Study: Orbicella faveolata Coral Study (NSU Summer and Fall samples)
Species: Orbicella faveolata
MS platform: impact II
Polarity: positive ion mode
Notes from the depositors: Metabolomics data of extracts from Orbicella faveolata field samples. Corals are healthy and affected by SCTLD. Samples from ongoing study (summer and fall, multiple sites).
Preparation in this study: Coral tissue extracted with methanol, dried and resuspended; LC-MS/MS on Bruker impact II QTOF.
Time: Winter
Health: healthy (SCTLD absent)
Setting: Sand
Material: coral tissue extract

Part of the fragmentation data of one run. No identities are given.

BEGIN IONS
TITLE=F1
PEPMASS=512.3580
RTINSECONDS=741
86.0972 6
104.1070 100
105.1106 5
132.1016 22
512.3578 59
END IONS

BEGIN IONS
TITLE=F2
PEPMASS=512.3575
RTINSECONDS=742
86.0968 4
104.1073 100
105.1107 6
132.1018 21
512.3571 59
END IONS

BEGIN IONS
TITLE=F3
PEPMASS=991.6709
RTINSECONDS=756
86.0964 2
104.1070 51
105.1105 3
184.0731 100
185.0766 6
258.1096 3
313.2740 2
478.3291 6
479.3291 1
496.3392 68
497.3432 18
498.3442 3
991.6680 60
END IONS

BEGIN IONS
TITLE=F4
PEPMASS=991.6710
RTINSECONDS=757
86.0967 3
104.1072 57
105.1101 4
184.0732 100
185.0764 6
258.1104 2
313.2731 2
478.3298 5
479.3332 2
496.3395 73
497.3434 17
498.3467 3
991.6682 64
END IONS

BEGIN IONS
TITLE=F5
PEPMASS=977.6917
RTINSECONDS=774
86.0970 3
104.1071 100
105.1106 5
125.0006 2
184.0734 34
185.0771 2
258.1121 1
478.3296 2
482.3606 81
483.3646 21
484.3667 3
496.3404 27
497.3431 8
498.3478 1
977.6914 69
END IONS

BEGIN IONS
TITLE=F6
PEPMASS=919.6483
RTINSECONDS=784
104.1071 44
105.1106 2
184.0732 4
482.3597 100
483.3634 26
484.3665 3
END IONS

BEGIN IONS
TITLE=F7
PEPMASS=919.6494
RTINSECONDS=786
104.1073 40
105.1105 2
184.0734 3
482.3601 100
483.3638 26
484.3672 3
END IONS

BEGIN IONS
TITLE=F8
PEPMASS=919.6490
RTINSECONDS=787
104.1071 44
105.1104 2
184.0738 4
482.3603 100
483.3638 26
484.3676 3
END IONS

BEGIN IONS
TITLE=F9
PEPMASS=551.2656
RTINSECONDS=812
367.3195 24
520.2437 4
521.2543 17
523.2651 6
551.2637 100
END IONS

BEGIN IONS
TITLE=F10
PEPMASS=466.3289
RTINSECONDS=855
69.0701 2
81.0698 1
83.0857 3
84.0808 10
95.0858 2
97.1010 2
98.0967 2
98.9841 7
142.0264 3
155.0101 11
198.0522 2
294.3146 93
295.3179 18
296.3225 1
312.3250 22
313.3287 4
392.2916 2
423.2856 3
448.3169 8
449.3205 2
466.3273 100
END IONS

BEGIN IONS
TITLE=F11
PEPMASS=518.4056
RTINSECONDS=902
104.1073 100
105.1101 5
132.1022 18
518.4026 64
END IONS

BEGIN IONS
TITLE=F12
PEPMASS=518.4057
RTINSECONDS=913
86.0962 5
104.1074 100
105.1100 4
132.1024 22
518.4025 61
END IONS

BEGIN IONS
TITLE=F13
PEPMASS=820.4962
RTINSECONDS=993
86.0964 3
95.0858 2
104.1076 7
111.0437 6
137.0602 30
137.1325 3
138.0630 3
179.1072 2
184.0737 36
185.0770 3
196.0736 5
203.1795 6
221.1915 3
231.1740 14
232.1783 3
249.1851 22
250.1873 4
277.1801 100
278.1834 16
341.3054 11
342.3077 3
351.2156 6
354.3005 2
364.2112 5
617.4767 15
618.4799 6
635.4853 10
636.4897 4
802.4848 17
803.4862 6
818.5402 8
820.4944 44
END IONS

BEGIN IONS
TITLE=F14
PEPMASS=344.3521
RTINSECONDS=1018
74.0604 23
344.3521 100
END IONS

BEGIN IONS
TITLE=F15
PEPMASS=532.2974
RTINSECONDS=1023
262.2539 9
435.2537 7
447.2189 7
500.2202 6
505.2596 9
507.2744 20
515.2444 100
516.2466 32
END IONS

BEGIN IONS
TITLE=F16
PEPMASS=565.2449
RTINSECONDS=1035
420.2334 6
452.2219 6
477.2648 5
503.2451 15
504.2480 5
521.2560 11
537.2499 9
565.2435 100
END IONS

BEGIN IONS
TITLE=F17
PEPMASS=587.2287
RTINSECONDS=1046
455.2205 7
456.2293 5
481.2025 4
482.2088 6
483.2185 18
484.2225 10
500.2212 3
511.2124 18
512.2133 6
527.2092 8
543.2379 6
587.2266 100
END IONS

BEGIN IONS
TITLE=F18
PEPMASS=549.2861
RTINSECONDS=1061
111.0442 11
195.0003 5
269.0375 11
461.2324 7
521.2913 12
549.2849 100
END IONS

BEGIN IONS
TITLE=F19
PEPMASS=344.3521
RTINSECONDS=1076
74.0602 30
344.3521 100
END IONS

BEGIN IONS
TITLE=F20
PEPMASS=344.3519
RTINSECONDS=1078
74.0600 32
344.3521 100
END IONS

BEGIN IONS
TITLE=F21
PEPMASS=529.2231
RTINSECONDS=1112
441.2079 5
442.2130 8
456.2287 21
457.2355 10
529.2211 100
END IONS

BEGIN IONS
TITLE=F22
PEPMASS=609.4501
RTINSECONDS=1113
79.0542 10
81.0701 17
91.0541 16
93.0701 17
95.0856 20
105.0697 20
107.0854 12
109.1011 13
117.0701 12
119.0861 20
121.1014 16
131.0856 9
133.1008 20
135.1171 15
145.1012 14
147.1174 18
149.1328 11
159.1170 17
161.1329 23
163.1490 8
171.1174 10
173.1328 19
175.1486 16
184.0737 8
185.1338 9
187.1478 8
215.1797 7
241.1954 16
257.1892 11
259.2054 22
331.2262 7
333.2423 42
334.2452 9
335.2583 10
607.4348 19
609.4479 100
END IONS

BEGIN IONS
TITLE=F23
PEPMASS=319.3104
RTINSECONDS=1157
135.0914 6
221.2006 27
222.2046 5
235.2177 21
319.3101 100
END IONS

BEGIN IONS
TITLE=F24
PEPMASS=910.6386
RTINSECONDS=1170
104.1071 100
132.1020 35
178.1065 4
184.0737 24
892.6273 70
893.6289 43
894.6342 15
908.6945 51
910.6391 55
END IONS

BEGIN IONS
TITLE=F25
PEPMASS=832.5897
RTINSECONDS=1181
86.0967 5
104.1072 29
125.0004 2
132.1018 13
146.9817 4
178.1074 2
184.0733 100
185.0758 3
220.0363 1
276.1447 2
348.1665 2
666.4550 4
706.4885 2
786.5513 3
829.6083 2
830.5603 4
832.5865 43
END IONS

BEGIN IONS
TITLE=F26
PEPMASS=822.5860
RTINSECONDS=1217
73.0283 1
86.0968 3
104.1071 86
105.1105 4
132.1020 29
133.1047 2
178.1073 5
184.0730 13
494.3465 2
544.3638 1
820.5715 1
822.5846 100
END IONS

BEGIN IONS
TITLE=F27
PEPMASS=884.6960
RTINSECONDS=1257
104.1076 55
105.1115 4
132.1022 16
884.6966 100
END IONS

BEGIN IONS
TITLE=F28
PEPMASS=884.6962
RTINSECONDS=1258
104.1076 51
132.1023 19
178.1086 3
884.6963 100
END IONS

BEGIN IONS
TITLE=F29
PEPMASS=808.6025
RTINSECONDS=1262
86.0976 3
104.1075 4
184.0737 100
185.0770 5
236.1505 13
276.2700 5
522.3797 18
523.3837 5
808.6050 47
END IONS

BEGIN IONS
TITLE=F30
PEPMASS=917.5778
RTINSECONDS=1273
503.2451 6
521.2538 4
551.2636 5
552.2739 9
565.2448 9
566.2489 4
579.2615 22
580.2666 10
606.2493 4
607.2544 9
608.2602 4
639.2816 22
640.2856 8
885.5547 5
886.5579 4
917.5771 100
END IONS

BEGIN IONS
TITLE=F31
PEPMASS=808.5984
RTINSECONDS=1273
86.0968 5
104.1080 5
125.0009 3
184.0739 100
236.1498 4
522.3825 7
808.6031 25
END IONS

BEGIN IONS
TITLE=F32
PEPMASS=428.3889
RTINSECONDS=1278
81.0706 14
93.0714 6
95.0861 7
105.0699 4
107.0863 6
147.1165 5
165.0926 7
428.3891 100
END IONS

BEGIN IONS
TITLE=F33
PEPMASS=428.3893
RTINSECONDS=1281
81.0706 13
93.0702 5
95.0866 10
107.0863 6
109.1015 6
135.1183 5
165.0920 17
428.3889 100
END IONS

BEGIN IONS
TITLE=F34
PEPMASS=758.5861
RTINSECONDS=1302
85.0289 2
86.0969 3
124.9993 3
144.1029 2
184.0741 100
185.0772 4
236.1504 9
276.2686 4
474.3800 3
520.3650 9
521.3694 3
758.5850 37
END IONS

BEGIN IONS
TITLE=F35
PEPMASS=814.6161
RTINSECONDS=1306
86.0972 6
104.1071 4
146.9822 10
184.0734 89
185.0775 7
276.2696 15
794.6548 7
811.6107 7
814.6172 100
END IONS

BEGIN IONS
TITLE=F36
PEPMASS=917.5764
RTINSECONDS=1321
503.2449 4
551.2665 18
552.2698 13
565.2445 10
579.2604 17
580.2634 9
607.2543 13
608.2568 4
639.2820 17
640.2832 5
885.5483 8
886.5546 5
917.5781 100
END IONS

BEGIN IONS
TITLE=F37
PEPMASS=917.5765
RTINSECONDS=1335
184.0747 1
479.2426 1
480.2508 2
503.2451 4
504.2504 2
520.2471 1
521.2564 3
547.2354 2
551.2664 72
552.2717 48
553.2769 12
554.2800 2
565.2449 6
566.2498 2
579.2615 16
580.2655 8
581.2708 2
606.2480 4
607.2556 10
608.2598 5
639.2815 23
640.2850 9
799.5519 1
830.5701 5
831.5724 3
885.5511 4
886.5518 2
917.5759 100
END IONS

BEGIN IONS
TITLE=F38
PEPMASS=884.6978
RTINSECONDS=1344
104.1073 48
132.1015 18
178.1075 5
184.0745 15
531.2402 16
549.2528 12
559.2358 11
591.2609 53
592.2656 7
608.2659 11
609.2714 22
884.6951 100
END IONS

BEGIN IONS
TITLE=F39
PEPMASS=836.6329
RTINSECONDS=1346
86.0968 5
104.1076 11
125.0000 2
132.1023 3
184.0739 100
185.0766 7
236.1496 10
522.3788 15
523.3838 5
550.4115 6
834.5997 10
834.6819 11
836.6368 57
END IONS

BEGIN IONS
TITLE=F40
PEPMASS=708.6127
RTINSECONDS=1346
81.0705 5
83.0861 4
85.0289 100
86.0328 4
95.0859 15
97.1013 7
107.0861 3
109.1026 6
121.1015 7
135.1169 6
144.1028 13
149.1330 4
163.1478 4
236.1491 4
339.2534 4
367.2832 4
706.5977 54
708.6104 89
END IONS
